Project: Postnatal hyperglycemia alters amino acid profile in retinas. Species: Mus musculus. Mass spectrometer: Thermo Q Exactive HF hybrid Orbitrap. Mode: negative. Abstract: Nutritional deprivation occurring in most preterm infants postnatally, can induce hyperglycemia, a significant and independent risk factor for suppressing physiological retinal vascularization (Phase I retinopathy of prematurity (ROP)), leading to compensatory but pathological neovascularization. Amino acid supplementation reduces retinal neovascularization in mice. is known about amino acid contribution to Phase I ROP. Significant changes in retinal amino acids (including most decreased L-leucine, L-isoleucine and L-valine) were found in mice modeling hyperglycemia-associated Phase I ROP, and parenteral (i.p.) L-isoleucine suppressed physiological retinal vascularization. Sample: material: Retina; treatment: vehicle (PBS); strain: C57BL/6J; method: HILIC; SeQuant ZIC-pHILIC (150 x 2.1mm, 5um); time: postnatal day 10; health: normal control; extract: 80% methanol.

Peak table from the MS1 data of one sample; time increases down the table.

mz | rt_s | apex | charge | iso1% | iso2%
404.0335 | 344 | 2.1e4 | - | - | -
118.0399 | 345 | 1.5e5 | - | - | -
175.0616 | 345 | 1.3e5 | 1 | 10 | -
177.0772 | 345 | 1.3e5 | 1 | 11 | -
108.0191 | 345 | 1.2e5 | - | - | -
189.0773 | 345 | 1.1e5 | - | - | -
172.0619 | 345 | 1.1e5 | - | - | -
190.0725 | 345 | 1.0e5 | - | - | -
198.0777 | 345 | 1.0e5 | - | - | -
173.0823 | 345 | 1.0e5 | - | - | -
108.0385 | 345 | 9.9e4 | - | - | -
90.0086 | 345 | 9.5e4 | - | - | -
213.0887 | 345 | 8.2e4 | - | - | -
106.0598 | 345 | 7.4e4 | - | - | -
184.0621 | 345 | 7.2e4 | - | - | -
134.0708 | 345 | 6.5e4 | - | - | -
161.0822 | 345 | 6.3e4 | - | - | -
225.0888 | 345 | 6.1e4 | - | - | -
158.0462 | 345 | 6.1e4 | - | - | -
161.0459 | 345 | 6.0e4 | - | - | -
174.0775 | 345 | 5.6e4 | - | - | -
214.0727 | 345 | 5.5e4 | - | - | -
117.0194 | 345 | 5.3e4 | - | - | -
160.0505 | 345 | 5.2e4 | - | - | -
188.0569 | 345 | 4.9e4 | - | - | -
187.0616 | 345 | 4.8e4 | - | - | -
160.0619 | 345 | 4.5e4 | - | - | -
185.0824 | 345 | 4.1e4 | - | - | -
173.0460 | 345 | 4.0e4 | - | - | -
199.0729 | 345 | 3.8e4 | - | - | -
203.0931 | 345 | 3.6e4 | - | - | -
152.0454 | 345 | 3.6e4 | - | - | -
166.0610 | 345 | 3.6e4 | - | - | -
229.0837 | 345 | 3.6e4 | - | - | -
146.0348 | 345 | 3.5e4 | - | - | -
252.0999 | 345 | 3.4e4 | - | - | -
110.0429 | 345 | 3.3e4 | - | - | -
176.0568 | 345 | 3.3e4 | - | - | -
230.1041 | 345 | 3.2e4 | - | - | -
196.0620 | 345 | 3.2e4 | - | - | -
200.0569 | 345 | 3.2e4 | - | - | -
158.0713 | 345 | 3.1e4 | - | - | -
193.0722 | 345 | 3.1e4 | - | - | -
201.0886 | 345 | 3.0e4 | - | - | -
255.0996 | 345 | 3.0e4 | - | - | -
107.0548 | 345 | 2.9e4 | - | - | -
104.0242 | 345 | 2.8e4 | - | - | -
191.0565 | 345 | 2.7e4 | - | - | -
155.0353 | 345 | 2.7e4 | - | - | -
142.0399 | 345 | 2.7e4 | - | - | -
189.0885 | 345 | 2.6e4 | - | - | -
164.0648 | 345 | 2.6e4 | - | - | -
169.0509 | 345 | 2.5e4 | - | - | -
119.0350 | 345 | 2.4e4 | - | - | -
226.0839 | 345 | 2.3e4 | - | - | -
80.0242 | 345 | 2.3e4 | - | - | -
178.0724 | 345 | 2.3e4 | - | - | -
227.1044 | 345 | 2.3e4 | - | - | -
139.0613 | 345 | 2.2e4 | - | - | -
164.0455 | 345 | 2.2e4 | - | - | -
149.0538 | 345 | 2.2e4 | - | - | -
251.1046 | 345 | 2.1e4 | - | - | -
231.0993 | 345 | 2.0e4 | - | - | -
146.0461 | 345 | 2.0e4 | - | - | -
134.1300 | 345 | 2.0e4 | - | - | -
257.1152 | 345 | 2.0e4 | - | - | -
178.0612 | 345 | 1.9e4 | - | - | -
180.0768 | 345 | 1.9e4 | - | - | -
199.0616 | 345 | 1.8e4 | - | - | -
238.0841 | 345 | 1.8e4 | - | - | -
152.0818 | 345 | 1.7e4 | - | - | -
141.0657 | 345 | 1.7e4 | - | - | -
123.0300 | 345 | 1.6e4 | - | - | -
119.9935 | 345 | 1.6e4 | - | - | -
149.0821 | 345 | 1.6e4 | - | - | -
215.0929 | 345 | 1.6e4 | - | - | -
215.1043 | 345 | 1.5e4 | - | - | -
240.0884 | 345 | 1.5e4 | - | - | -
216.0884 | 346 | 7.3e4 | - | - | -
351.0749 | 346 | 5.4e4 | - | - | -
116.0243 | 346 | 5.3e4 | - | - | -
191.0930 | 346 | 5.1e4 | - | - | -
212.0934 | 346 | 4.7e4 | - | - | -
148.0617 | 346 | 3.9e4 | - | - | -
436.1949 | 346 | 3.8e4 | - | - | -
237.0889 | 346 | 3.7e4 | - | - | -
201.0774 | 346 | 3.7e4 | - | - | -
135.0300 | 346 | 3.5e4 | - | - | -
239.1045 | 346 | 3.3e4 | - | - | -
119.0239 | 346 | 2.9e4 | - | - | -
143.0352 | 346 | 2.7e4 | - | - | -
174.0663 | 346 | 2.6e4 | - | - | -
156.0556 | 346 | 2.6e4 | - | - | -
504.2218 | 346 | 2.5e4 | - | - | -
179.0565 | 346 | 2.2e4 | - | - | -
156.0280 | 346 | 2.0e4 | - | - | -
224.0934 | 346 | 1.9e4 | - | - | -
217.0836 | 346 | 1.8e4 | - | - | -
240.0997 | 346 | 1.8e4 | - | - | -
89.0133 | 346 | 1.8e4 | - | - | -
